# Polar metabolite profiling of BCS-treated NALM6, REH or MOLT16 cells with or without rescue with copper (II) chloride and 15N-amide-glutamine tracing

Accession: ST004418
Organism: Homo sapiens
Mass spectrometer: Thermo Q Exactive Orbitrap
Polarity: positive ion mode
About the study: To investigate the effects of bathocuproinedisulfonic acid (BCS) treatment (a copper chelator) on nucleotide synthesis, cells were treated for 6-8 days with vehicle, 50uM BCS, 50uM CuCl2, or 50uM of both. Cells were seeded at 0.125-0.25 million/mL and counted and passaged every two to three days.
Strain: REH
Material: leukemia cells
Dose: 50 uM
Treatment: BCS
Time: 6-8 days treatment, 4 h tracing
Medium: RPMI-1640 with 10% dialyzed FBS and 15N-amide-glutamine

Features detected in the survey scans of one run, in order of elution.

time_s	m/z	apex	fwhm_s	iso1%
279	577.006	1.1e5	19	-
281	150.065	1.2e5	56	-
281	172.142	1.2e5	33	-
282	446.003	2.6e5	32	-
282	362.972	9.8e4	26	-
282	242.175	8.2e4	19	-
284	380.983	1.2e5	16	-
285	97.076	7.5e5	7	-
285	137.082	6.2e5	6	-
285	127.087	5.6e5	7	-
285	136.087	5.4e5	6	-
285	154.098	4.7e5	7	-
285	180.066	4.6e5	20	-
285	179.093	3.6e5	16	-
285	163.098	3.5e5	9	-
285	149.082	3.2e5	14	-
285	131.082	2.6e5	14	-
285	170.093	2.4e5	13	-
285	150.103	2.2e5	16	-
285	126.066	2.2e5	10	-
285	196.108	2.1e5	6	-
285	309.064	2.1e5	17	-
285	413.782	2.0e5	29	-
285	90.547	1.7e5	41	-
285	818.928	1.7e5	58	-
285	212.103	1.7e5	14	-
285	123.092	1.3e5	20	-
285	218.066	1.3e5	29	-
285	198.076	1.3e5	33	-
285	138.091	7.5e4	20	-
285	179.082	7.1e4	16	-
287	284.069	1.7e5	4	-
287	217.140	1.1e5	23	-
287	321.015	8.7e4	30	-
288	255.043	7.6e5	7	-
288	184.061	6.5e5	29	-
288	336.022	3.0e5	72	-
288	320.022	1.7e5	77	-
288	604.058	1.7e5	23	-
288	131.049	1.4e5	32	-
288	193.090	1.2e5	23	-
288	439.063	1.2e5	13	-
288	403.118	1.1e5	45	-
288	459.974	8.5e4	25	-
289	158.090	2.2e5	17	-
289	103.054	1.9e5	14	-
289	562.056	1.7e5	20	-
289	594.030	1.6e5	20	-
289	128.107	1.4e5	20	-
289	315.118	1.0e5	33	-
289	274.091	9.8e4	27	-
289	199.117	9.4e4	20	-
291	118.065	3.7e5	25	-
291	281.033	3.7e5	59	-
291	124.085	2.5e5	17	-
291	226.071	1.8e5	22	-
291	413.951	1.7e5	10	-
291	271.092	1.2e5	13	-
291	461.359	8.9e4	9	-
291	187.108	8.8e4	25	-
292	111.081	3.2e5	27	-
294	187.181	1.9e5	19	-
294	129.110	1.3e5	12	-
294	546.030	1.3e5	55	-
294	210.043	1.3e5	51	-
294	212.103	8.8e4	17	-
294	329.003	8.5e4	10	-
294	794.600	7.3e4	22	-
295	152.108	1.2e5	29	-
295	178.118	1.0e5	23	-
295	506.256	8.6e4	25	-
295	315.174	8.4e4	12	-
295	174.107	7.6e4	10	-
297	90.108	6.5e5	55	-
297	150.055	2.8e5	23	-
297	283.027	2.7e5	58	-
297	572.084	2.6e5	25	-
297	174.057	2.4e5	43	-
297	809.895	2.1e5	19	-
297	166.050	2.0e5	49	-
297	313.142	1.8e5	10	-
297	245.058	1.5e5	16	-
297	184.007	1.4e5	36	-
297	329.097	1.1e5	7	-
297	294.115	9.5e4	101	-
297	90.330	9.4e4	40	-
297	336.325	8.7e4	32	-
297	170.118	8.0e4	26	-
297	168.069	7.8e4	13	-
297	93.070	7.7e4	9	-
297	241.070	7.4e4	7	-
298	414.042	3.3e5	43	-
298	216.086	2.8e5	33	-
298	169.061	1.2e5	13	-
298	273.118	1.1e5	26	-
298	234.061	8.9e4	13	-
300	220.081	3.0e5	36	-
300	415.036	1.7e5	26	-
300	274.103	1.7e5	45	-
300	206.103	1.2e5	26	-
